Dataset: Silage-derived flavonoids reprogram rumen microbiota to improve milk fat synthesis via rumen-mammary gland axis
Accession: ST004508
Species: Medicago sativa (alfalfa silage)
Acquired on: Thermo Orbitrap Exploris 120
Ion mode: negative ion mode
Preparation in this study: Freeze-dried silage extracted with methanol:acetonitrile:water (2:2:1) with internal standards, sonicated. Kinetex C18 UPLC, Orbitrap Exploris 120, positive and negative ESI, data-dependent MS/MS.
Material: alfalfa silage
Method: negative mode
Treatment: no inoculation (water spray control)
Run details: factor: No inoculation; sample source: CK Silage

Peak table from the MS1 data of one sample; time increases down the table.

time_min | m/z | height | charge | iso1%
3.58 | 768.1470 | 2.9e6 | 1 | 29
3.58 | 385.2218 | 2.1e6 | - | -
3.58 | 567.1862 | 1.6e6 | - | -
3.58 | 315.1441 | 1.3e6 | - | -
3.58 | 363.1926 | 1.3e6 | - | -
3.58 | 697.2666 | 1.2e6 | - | -
3.58 | 378.2266 | 1.2e6 | - | -
3.58 | 801.1502 | 1.2e6 | - | -
3.58 | 141.0161 | 1.1e6 | - | -
3.58 | 420.2587 | 1.0e6 | - | -
3.59 | 486.2452 | 5.9e6 | 1 | 22
3.59 | 755.1439 | 5.0e6 | - | -
3.59 | 831.4718 | 4.3e6 | 1 | 43
3.59 | 829.3085 | 3.9e6 | 2 | 80
3.59 | 627.2791 | 3.9e6 | 1 | 35
3.59 | 662.1132 | 3.7e6 | 1 | 43
3.59 | 361.0548 | 3.5e6 | - | -
3.59 | 417.2841 | 3.0e6 | 1 | 30
3.59 | 601.2630 | 2.5e6 | 1 | 42
3.59 | 359.2787 | 2.5e6 | - | -
3.59 | 645.2538 | 2.3e6 | - | -
3.59 | 373.2580 | 2.3e6 | - | -
3.59 | 723.1757 | 2.3e6 | 1 | 30
3.59 | 398.9793 | 2.2e6 | - | -
3.59 | 589.1440 | 2.2e6 | - | -
3.59 | 361.0834 | 1.7e6 | - | -
3.59 | 941.4711 | 1.7e6 | - | -
3.59 | 456.2941 | 1.6e6 | - | -
3.59 | 70.5668 | 1.5e6 | - | -
3.59 | 621.0996 | 1.5e6 | - | -
3.59 | 357.2626 | 1.5e6 | - | -
3.59 | 381.0577 | 1.4e6 | - | -
3.59 | 669.2326 | 1.3e6 | - | -
3.59 | 500.2428 | 1.3e6 | - | -
3.59 | 74.7646 | 1.3e6 | - | -
3.59 | 536.1176 | 1.3e6 | - | -
3.59 | 416.9906 | 1.2e6 | - | -
3.59 | 641.2573 | 1.2e6 | - | -
3.59 | 447.6950 | 1.2e6 | - | -
3.59 | 1111.5095 | 1.1e6 | - | -
